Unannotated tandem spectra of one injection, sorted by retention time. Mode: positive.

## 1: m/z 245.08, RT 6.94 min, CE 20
113.04:999

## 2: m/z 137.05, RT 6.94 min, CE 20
137.05:999

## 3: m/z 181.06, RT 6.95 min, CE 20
69.04:999

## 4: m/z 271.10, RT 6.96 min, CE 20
139.06:999

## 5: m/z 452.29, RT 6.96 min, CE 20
337.28:999 155.02:808 414.31:667 339.30:640 419.26:476 263.24:353 417.25:330 415.31:305 98.99:248 338.29:232

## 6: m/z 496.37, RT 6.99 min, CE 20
496.35:999 184.08:823 104.11:671 478.34:64 185.08:48 86.10:37 105.11:37

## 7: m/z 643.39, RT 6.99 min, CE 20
414.31:999 432.32:764 626.36:441 450.33:312 433.32:272 415.31:264 430.30:154 627.90:147 627.36:146

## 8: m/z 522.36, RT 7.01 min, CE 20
184.08:999 104.11:818 520.35:652 522.36:500 185.08:44 105.12:43 86.10:39 506.37:32

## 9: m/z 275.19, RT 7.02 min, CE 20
137.05:999

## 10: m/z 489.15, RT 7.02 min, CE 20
113.04:999 245.08:280

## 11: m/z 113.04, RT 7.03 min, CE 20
70.03:999 113.04:932

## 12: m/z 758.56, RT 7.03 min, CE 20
758.58:999 184.08:696 756.57:58 185.08:42 137.05:39 518.33:28 739.48:26 738.98:25

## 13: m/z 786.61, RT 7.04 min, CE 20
184.08:999 786.61:875 784.59:599 783.59:110 185.08:98

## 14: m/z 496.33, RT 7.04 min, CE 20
496.35:999 184.08:724 104.11:639 478.34:54 185.08:41 86.10:39 105.11:34 494.33:27

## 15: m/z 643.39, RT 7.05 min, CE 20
414.31:999 432.32:531 626.36:370 415.31:261 430.30:190 450.33:169 627.36:145 433.32:144

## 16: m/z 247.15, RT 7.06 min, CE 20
188.08:999 146.07:779 113.04:652 118.07:248 144.09:186 189.08:140 147.07:83 170.07:70 133.05:65

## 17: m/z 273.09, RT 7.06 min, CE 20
137.05:999 138.05:47

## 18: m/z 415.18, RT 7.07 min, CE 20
295.14:999 162.10:933 120.09:604 415.18:594

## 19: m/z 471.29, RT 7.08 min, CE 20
393.25:999 313.28:944 155.02:613 314.28:328 394.25:273 184.08:249 239.24:233

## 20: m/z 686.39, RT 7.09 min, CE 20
414.31:999 432.32:728 184.08:648 626.36:387 415.31:290

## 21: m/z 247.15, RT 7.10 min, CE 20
188.08:999 146.06:906 118.07:260 144.09:225 113.04:122 189.08:110 115.06:96 170.07:79 147.07:76 97.03:54 142.07:51

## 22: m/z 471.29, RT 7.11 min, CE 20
393.25:999 313.28:821 155.02:560 394.25:240 239.24:159

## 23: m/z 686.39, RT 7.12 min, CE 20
432.32:999 414.31:982 626.36:746 184.08:714 430.31:396 415.31:389

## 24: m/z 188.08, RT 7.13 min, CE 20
118.07:999 146.06:696 84.05:652 114.06:652

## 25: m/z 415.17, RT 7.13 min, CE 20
120.09:999 162.10:959 295.14:952 415.18:586 253.12:583

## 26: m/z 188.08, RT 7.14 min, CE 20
118.07:999 114.06:903 84.05:699 142.06:684 146.07:592

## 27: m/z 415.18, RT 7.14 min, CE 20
295.14:999 162.10:769 415.18:619 120.09:597 253.13:282

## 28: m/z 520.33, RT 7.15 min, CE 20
520.35:999 184.08:890 104.11:805 502.34:45 185.08:41 86.10:40 105.12:39 504.35:28

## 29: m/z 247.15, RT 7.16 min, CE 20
188.08:999 146.07:828 118.07:278 144.09:278 189.08:138 147.07:70 170.07:69 143.08:60 97.03:55 115.06:42 126.06:33 247.15:31 142.07:31 113.04:30

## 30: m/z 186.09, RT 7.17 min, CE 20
114.06:999 142.06:928 146.07:810 84.05:749 68.05:664 130.06:616 123.06:459

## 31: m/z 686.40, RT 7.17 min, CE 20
414.31:999 184.08:939 432.32:817 626.36:686 450.33:429

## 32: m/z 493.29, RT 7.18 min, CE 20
184.08:999 104.11:855 478.34:92 86.10:60 247.15:32 258.12:30

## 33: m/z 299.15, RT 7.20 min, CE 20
299.15:999

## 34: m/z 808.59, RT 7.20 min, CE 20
184.08:999 806.58:564 808.59:365

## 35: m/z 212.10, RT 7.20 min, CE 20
153.04:999 212.10:989

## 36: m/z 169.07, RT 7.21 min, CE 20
128.07:999

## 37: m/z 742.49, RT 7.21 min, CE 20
496.34:999 742.49:555

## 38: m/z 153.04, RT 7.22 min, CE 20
137.05:999

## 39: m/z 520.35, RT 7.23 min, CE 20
520.35:999 184.08:911 104.11:841 502.34:36 86.10:36 504.35:32 105.12:29

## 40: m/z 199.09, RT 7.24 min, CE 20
137.05:999 181.08:417 157.08:380

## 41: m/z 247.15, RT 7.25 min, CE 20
188.08:999 146.07:928 144.09:282 118.07:244 189.08:158 147.07:85 170.07:81 143.08:49 247.15:43 142.07:38 145.09:31

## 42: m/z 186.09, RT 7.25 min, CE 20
114.06:999 142.06:766 68.05:717 84.05:539 118.07:502 130.05:405 146.07:394 123.06:299 96.05:258

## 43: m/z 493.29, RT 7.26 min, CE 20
184.08:999 104.11:835 478.34:88 86.10:59 247.15:45 313.28:34 185.08:30

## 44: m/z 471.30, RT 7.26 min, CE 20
393.25:999 313.28:879 155.02:463 314.28:299 394.26:211 469.32:179

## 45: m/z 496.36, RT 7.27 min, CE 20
496.35:999 184.08:584 104.11:541 478.34:48 185.08:36 86.10:36 105.11:28 494.33:24

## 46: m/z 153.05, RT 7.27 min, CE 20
110.04:999 153.05:883

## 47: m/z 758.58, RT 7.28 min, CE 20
758.58:999 184.08:938 185.08:56 756.56:44

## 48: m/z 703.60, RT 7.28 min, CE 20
184.08:999 703.58:420 701.57:88 185.08:63

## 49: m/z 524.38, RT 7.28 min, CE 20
524.38:999 104.11:667 184.08:666 522.36:640 185.08:43 506.37:39 521.35:34 105.11:34 86.10:30 504.35:24

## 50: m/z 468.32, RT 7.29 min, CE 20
313.28:999 468.32:955 393.25:822 155.02:690 184.08:544 104.11:434 414.31:310

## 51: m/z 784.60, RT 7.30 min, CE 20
184.08:999 784.59:530 782.58:407

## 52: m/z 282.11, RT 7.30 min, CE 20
282.11:999 130.05:761 115.04:700

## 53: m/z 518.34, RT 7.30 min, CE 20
184.08:999 104.11:786 502.34:78 518.33:74 86.10:45 185.08:38 503.34:32

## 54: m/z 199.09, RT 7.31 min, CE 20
181.08:999 157.08:740 124.06:494

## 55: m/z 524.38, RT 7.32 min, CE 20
524.38:999 184.08:688 522.37:612 104.11:567 185.08:52 506.37:40 105.11:32 86.10:32 504.35:28 521.35:22

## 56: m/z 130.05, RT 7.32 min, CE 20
84.05:999 73.07:808

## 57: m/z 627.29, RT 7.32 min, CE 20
627.29:999

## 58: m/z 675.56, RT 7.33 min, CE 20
184.08:999 675.56:554

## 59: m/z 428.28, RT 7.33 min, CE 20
313.28:999 393.25:910 155.02:752 314.28:390

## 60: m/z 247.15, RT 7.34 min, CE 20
188.08:999 146.07:870 118.07:251 144.09:208 189.08:121 147.07:66 170.07:61 143.08:50 247.15:49

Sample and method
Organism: Homo sapiens
Mass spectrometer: Bruker Impact II QqTOF
Study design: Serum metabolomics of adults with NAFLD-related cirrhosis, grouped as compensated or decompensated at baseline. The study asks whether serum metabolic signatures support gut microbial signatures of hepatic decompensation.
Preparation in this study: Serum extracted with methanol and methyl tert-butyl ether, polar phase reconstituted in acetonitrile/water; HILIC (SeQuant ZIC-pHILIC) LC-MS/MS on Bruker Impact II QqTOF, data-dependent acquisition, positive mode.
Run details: method: HILIC; SeQuant ZIC-pHILIC Column; Bruker Impact II QqTOF; clinical group: compensated NAFLD-related cirrhosis; material: serum
Dataset: Cirrhosis-related metabolomics study
